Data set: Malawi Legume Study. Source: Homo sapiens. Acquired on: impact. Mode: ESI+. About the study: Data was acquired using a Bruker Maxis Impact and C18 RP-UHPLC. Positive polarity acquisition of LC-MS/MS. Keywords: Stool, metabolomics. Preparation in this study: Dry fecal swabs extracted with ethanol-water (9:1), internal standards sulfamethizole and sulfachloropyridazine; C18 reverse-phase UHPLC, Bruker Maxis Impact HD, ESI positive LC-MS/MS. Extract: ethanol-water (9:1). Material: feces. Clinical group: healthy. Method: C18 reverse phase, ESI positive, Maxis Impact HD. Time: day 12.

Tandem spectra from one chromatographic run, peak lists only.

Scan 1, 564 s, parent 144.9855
131.961 ... 11%
123.963 ... 5%
122.968 ... 4%
121.966 ... 100%

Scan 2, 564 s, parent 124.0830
124.087 ... 100%
115.038 ... 1%
99.948 ... 1%
97.074 ... 1%
83.058 ... 1%

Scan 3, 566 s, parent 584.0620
584.061 ... 94%
582.375 ... 100%
582.325 ... 30%
581.460 ... 35%
494.894 ... 31%
476.945 ... 25%
439.134 ... 31%
386.956 ... 29%
345.007 ... 23%
330.927 ... 23%
322.228 ... 30%
308.953 ... 36%
303.971 ... 23%
302.821 ... 21%
289.884 ... 21%
195.972 ... 35%
191.165 ... 23%
190.896 ... 32%
184.886 ... 46%
180.880 ... 30%
177.019 ... 30%
80.947 ... 77%

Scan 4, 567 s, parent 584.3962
584.397 ... 100%
582.866 ... 45%
582.812 ... 11%
582.767 ... 8%
582.369 ... 39%
581.532 ... 9%
527.360 ... 9%
518.841 ... 9%
413.161 ... 10%
351.000 ... 10%
331.950 ... 11%
284.795 ... 9%
255.052 ... 8%
248.863 ... 18%
226.951 ... 11%
191.911 ... 16%
165.053 ... 8%
142.097 ... 9%
135.000 ... 9%
90.921 ... 8%
81.031 ... 8%
80.949 ... 39%

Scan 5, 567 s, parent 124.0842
124.087 ... 100%
116.959 ... 1%
83.062 ... 4%

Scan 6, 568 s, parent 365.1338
329.096 ... 14%
305.196 ... 26%
296.993 ... 19%
277.144 ... 13%
267.123 ... 22%
231.097 ... 18%
226.953 ... 100%
199.066 ... 21%
197.078 ... 19%
197.003 ... 21%
192.908 ... 15%
184.892 ... 19%
181.086 ... 19%
181.054 ... 14%
171.969 ... 16%
162.996 ... 21%
158.965 ... 73%
153.052 ... 19%
101.070 ... 15%
96.922 ... 14%
90.974 ... 35%
88.946 ... 27%

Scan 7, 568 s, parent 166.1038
164.086 ... 4%
149.078 ... 5%
125.088 ... 9%
125.072 ... 9%
124.087 ... 100%
120.081 ... 6%
108.059 ... 4%
107.056 ... 5%
84.026 ... 4%

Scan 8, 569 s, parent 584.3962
584.395 ... 100%
582.863 ... 33%
582.431 ... 14%
582.368 ... 38%
581.269 ... 19%
552.465 ... 25%
545.358 ... 11%
468.889 ... 12%
352.896 ... 11%
351.007 ... 9%
319.215 ... 13%
292.829 ... 11%
263.965 ... 11%
261.069 ... 10%
205.049 ... 9%
192.911 ... 9%
184.889 ... 17%
171.038 ... 13%
104.008 ... 11%
101.069 ... 12%
90.974 ... 14%
80.946 ... 20%

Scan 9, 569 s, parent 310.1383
286.008 ... 83%
284.152 ... 44%
283.121 ... 56%
276.016 ... 58%
268.060 ... 58%
265.242 ... 56%
253.145 ... 50%
252.035 ... 58%
251.129 ... 53%
251.102 ... 47%
242.844 ... 100%
241.069 ... 50%
237.109 ... 67%
214.076 ... 58%
208.105 ... 67%
184.962 ... 61%
182.893 ... 53%
172.978 ... 53%
171.052 ... 64%
167.991 ... 47%
149.101 ... 53%

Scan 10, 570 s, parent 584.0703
584.064 ... 100%
582.567 ... 10%
582.370 ... 72%
581.445 ... 13%
581.378 ... 16%
519.281 ... 10%
436.250 ... 11%
420.884 ... 12%
399.930 ... 10%
372.168 ... 12%
371.239 ... 13%
322.705 ... 10%
311.327 ... 12%
252.883 ... 14%
248.855 ... 18%
217.083 ... 13%
195.974 ... 14%
195.011 ... 13%
189.012 ... 16%
163.099 ... 10%
106.964 ... 11%
80.952 ... 12%

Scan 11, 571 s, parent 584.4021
584.396 ... 100%
582.886 ... 25%
582.445 ... 8%
582.354 ... 44%
582.268 ... 10%
541.411 ... 9%
505.353 ... 9%
494.892 ... 9%
481.804 ... 9%
468.965 ... 10%
418.791 ... 10%
380.825 ... 9%
376.925 ... 9%
311.862 ... 9%
217.082 ... 11%
216.922 ... 13%
210.061 ... 8%
184.993 ... 9%
128.951 ... 9%
117.089 ... 8%
89.061 ... 9%
80.948 ... 29%

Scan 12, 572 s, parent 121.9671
122.095 ... 51%
121.965 ... 100%
121.936 ... 10%
121.078 ... 10%

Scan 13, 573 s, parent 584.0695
582.369 ... 100%
528.987 ... 47%
513.238 ... 43%
499.033 ... 42%
400.251 ... 45%
352.802 ... 47%
351.148 ... 43%
316.795 ... 40%
312.292 ... 43%
263.952 ... 40%
263.241 ... 57%
259.899 ... 40%
233.033 ... 42%
226.958 ... 98%
216.918 ... 43%
186.122 ... 53%
177.026 ... 48%
175.030 ... 43%
159.046 ... 48%
158.963 ... 40%
153.972 ... 43%
125.091 ... 45%

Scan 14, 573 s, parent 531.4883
531.486 ... 65%
529.287 ... 7%
461.218 ... 7%
427.273 ... 6%
366.752 ... 6%
364.992 ... 5%
361.074 ... 8%
334.827 ... 8%
318.059 ... 8%
295.896 ... 10%
281.133 ... 6%
266.899 ... 5%
237.978 ... 5%
227.954 ... 13%
226.951 ... 100%
216.921 ... 5%
213.990 ... 8%
207.997 ... 6%
200.939 ... 6%
190.014 ... 11%
158.962 ... 14%
90.977 ... 25%

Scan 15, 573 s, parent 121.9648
121.967 ... 100%
105.070 ... 18%
103.955 ... 7%
84.041 ... 10%
83.061 ... 12%

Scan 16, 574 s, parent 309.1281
309.129 ... 100%
307.227 ... 6%
307.195 ... 7%
307.159 ... 17%
307.119 ... 17%
307.087 ... 7%
264.962 ... 7%
263.121 ... 9%
251.122 ... 7%
246.038 ... 8%
241.039 ... 5%
222.041 ... 7%
195.965 ... 5%
182.158 ... 6%
175.039 ... 7%
170.036 ... 9%
165.927 ... 5%
140.906 ... 8%
134.097 ... 7%
90.974 ... 7%
82.944 ... 6%
80.950 ... 18%

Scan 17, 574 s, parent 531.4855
531.487 ... 100%
529.454 ... 4%
529.312 ... 2%
513.947 ... 2%
464.988 ... 2%
444.379 ... 2%
443.917 ... 2%
383.984 ... 2%
376.960 ... 2%
368.947 ... 3%
363.900 ... 2%
362.932 ... 3%
323.145 ... 2%
320.041 ... 2%
294.933 ... 2%
227.954 ... 2%
226.951 ... 43%
191.204 ... 2%
184.887 ... 2%
158.965 ... 6%
106.965 ... 2%
90.977 ... 7%

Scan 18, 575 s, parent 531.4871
531.488 ... 100%
529.383 ... 1%
529.319 ... 1%
508.843 ... 1%
491.018 ... 1%
479.554 ... 1%
402.974 ... 1%
392.952 ... 1%
364.976 ... 2%
352.816 ... 1%
328.943 ... 1%
326.881 ... 2%
277.337 ... 1%
227.949 ... 1%
226.952 ... 24%
213.934 ... 1%
200.954 ... 1%
192.925 ... 1%
191.898 ... 1%
190.905 ... 2%
158.966 ... 3%
90.976 ... 4%

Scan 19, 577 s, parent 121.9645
122.098 ... 65%
122.059 ... 10%
121.965 ... 100%

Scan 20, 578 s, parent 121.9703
83.059 ... 100%

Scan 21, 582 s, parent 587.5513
587.546 ... 100%
585.302 ... 8%
585.006 ... 5%
584.066 ... 6%
496.909 ... 5%
494.902 ... 6%
448.971 ... 7%
436.992 ... 5%
436.909 ... 5%
370.958 ... 6%
370.919 ... 5%
352.895 ... 6%
352.801 ... 7%
252.924 ... 5%
235.962 ... 17%
226.949 ... 9%
216.921 ... 23%
193.090 ... 4%
190.905 ... 5%
158.969 ... 5%
90.977 ... 7%
80.942 ... 9%

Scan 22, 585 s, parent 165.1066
149.083 ... 8%
148.087 ... 15%
147.090 ... 5%
146.096 ... 7%
132.083 ... 9%
124.087 ... 100%
123.080 ... 7%
119.974 ... 10%
95.060 ... 6%
84.042 ... 7%

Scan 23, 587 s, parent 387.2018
387.201 ... 100%
385.252 ... 21%
341.197 ... 14%
339.294 ... 10%
318.863 ... 6%
298.350 ... 7%
281.001 ... 6%
252.873 ... 7%
249.096 ... 7%
226.945 ... 8%
222.030 ... 6%
218.923 ... 10%
216.920 ... 6%
213.105 ... 9%
202.903 ... 6%
169.031 ... 9%
123.044 ... 7%
107.969 ... 12%
90.979 ... 19%
86.034 ... 16%
82.944 ... 7%
80.949 ... 12%

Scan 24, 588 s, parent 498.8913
497.021 ... 11%
496.828 ... 11%
457.012 ... 9%
451.048 ... 10%
434.961 ... 11%
428.994 ... 9%
386.890 ... 9%
362.935 ... 11%
343.184 ... 9%
341.177 ... 9%
328.884 ... 9%
317.865 ... 8%
290.934 ... 9%
284.903 ... 9%
277.110 ... 10%
265.005 ... 10%
228.959 ... 9%
226.952 ... 100%
184.887 ... 12%
158.965 ... 48%
112.965 ... 13%
90.977 ... 28%

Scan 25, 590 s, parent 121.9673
121.965 ... 100%
107.073 ... 8%

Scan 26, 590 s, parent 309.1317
309.133 ... 100%
307.154 ... 7%
304.009 ... 8%
265.121 ... 7%
258.973 ... 7%
242.846 ... 6%
241.042 ... 6%
223.091 ... 9%
219.135 ... 8%
213.983 ... 6%
207.146 ... 10%
195.967 ... 7%
195.103 ... 14%
184.892 ... 11%
167.138 ... 8%
128.061 ... 6%
105.001 ... 9%

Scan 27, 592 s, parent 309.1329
309.132 ... 100%
307.179 ... 8%
307.094 ... 6%
268.984 ... 8%
243.812 ... 7%
238.224 ... 6%
237.109 ... 5%
209.123 ... 7%
202.135 ... 11%
182.900 ... 9%
181.083 ... 5%
175.031 ... 8%
170.964 ... 6%
97.098 ... 9%
80.949 ... 8%

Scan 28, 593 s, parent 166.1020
152.008 ... 3%
149.086 ... 12%
148.882 ... 4%
148.112 ... 4%
148.090 ... 4%
125.085 ... 15%
124.087 ... 100%
123.094 ... 4%
123.073 ... 5%
107.062 ... 6%
85.048 ... 4%

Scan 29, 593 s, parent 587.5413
587.549 ... 100%
585.891 ... 8%
585.288 ... 7%
585.087 ... 6%
584.067 ... 7%
496.925 ... 6%
421.986 ... 5%
421.887 ... 7%
373.013 ... 6%
346.982 ... 6%
284.922 ... 5%
263.955 ... 5%
257.102 ... 5%
253.920 ... 6%
233.024 ... 5%
226.952 ... 13%
218.904 ... 6%
200.949 ... 8%
184.892 ... 8%
152.959 ... 6%
90.977 ... 16%
80.946 ... 5%

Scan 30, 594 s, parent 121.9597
106.064 ... 70%
98.948 ... 96%
95.088 ... 96%
95.057 ... 100%
81.043 ... 74%
